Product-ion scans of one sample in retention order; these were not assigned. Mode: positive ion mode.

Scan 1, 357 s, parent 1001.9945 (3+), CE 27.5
dominant, above 30% of base peak: 309.2796
intermediate, 10-30%: 310.2836
minor, below 10%: 928.3810 936.6885 2834.4722

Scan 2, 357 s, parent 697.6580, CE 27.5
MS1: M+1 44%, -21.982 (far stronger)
dominant, above 30% of base peak: 89.0602 91.9493 360.3245 508.0597 508.1281 508.3370
intermediate, 10-30%: 51.9862 187.0470 219.0848 225.8144

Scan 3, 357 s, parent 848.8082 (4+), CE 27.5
dominant, above 30% of base peak: 309.2793
intermediate, 10-30%: 283.2645 310.2812 711.1788 943.2144 1462.0707 3098.0569
minor, below 10%: 240.2380 378.4151

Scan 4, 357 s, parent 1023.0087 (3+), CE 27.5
dominant, above 30% of base peak: 283.2639 309.2787
intermediate, 10-30%: 224.2376 300.2733 310.2822 533.5965 926.5994 2012.5929 2605.9993

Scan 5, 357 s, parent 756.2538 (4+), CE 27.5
dominant, above 30% of base peak: 309.2796
intermediate, 10-30%: 310.2843
minor, below 10%: 256.8564 268.9340 283.2661 288.0302 348.0463 992.9965 1123.1340 2484.5273

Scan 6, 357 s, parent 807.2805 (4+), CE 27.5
dominant, above 30% of base peak: 309.2798
intermediate, 10-30%: 310.2839
minor, below 10%: 233.4387 253.3281 265.2534 339.0471 364.1486 374.0647 508.2564 655.4175 655.5411 1600.5795 3093.0530

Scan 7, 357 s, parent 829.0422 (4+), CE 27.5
dominant, above 30% of base peak: 309.2797
intermediate, 10-30%: 310.2841 914.2044 1573.7726 3174.5569
minor, below 10%: 288.9883 460.1124 925.7829

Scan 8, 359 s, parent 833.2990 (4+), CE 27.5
dominant, above 30% of base peak: 309.2798
intermediate, 10-30%: 310.2822
minor, below 10%: 461.9810 573.1920 688.9020 1598.7941

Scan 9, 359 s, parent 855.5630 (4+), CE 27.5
dominant, above 30% of base peak: 309.2798
intermediate, 10-30%: 310.2825
minor, below 10%: 283.1756 398.8645 508.2148 1157.4049 1595.4213 1848.8441 1914.4296

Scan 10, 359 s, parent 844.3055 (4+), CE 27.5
dominant, above 30% of base peak: 309.2792
intermediate, 10-30%: 310.2845 661.4836 785.4807
minor, below 10%: 823.1630 1609.9176 2288.8633 3046.6731

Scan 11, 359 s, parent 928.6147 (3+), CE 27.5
dominant, above 30% of base peak: 309.2797
intermediate, 10-30%: 307.2636 310.2826
minor, below 10%: 218.0755 228.2322 271.6443 318.7919 494.9544 628.5473 733.0290 1975.1927

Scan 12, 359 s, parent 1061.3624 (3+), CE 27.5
dominant, above 30% of base peak: 309.2797
intermediate, 10-30%: 310.2837
minor, below 10%: 381.5995 627.8990 1138.5797 2176.9258 2325.6011

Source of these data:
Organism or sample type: Mus musculus
Acquired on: Thermo Q Exactive Orbitrap
Run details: medium: control diet; treatment: vehicle; material: blood plasma; chromatography: Reversed phase; Thermo Acclaim C30 (150 x 2.1mm,3um); diet: ctrl
Project: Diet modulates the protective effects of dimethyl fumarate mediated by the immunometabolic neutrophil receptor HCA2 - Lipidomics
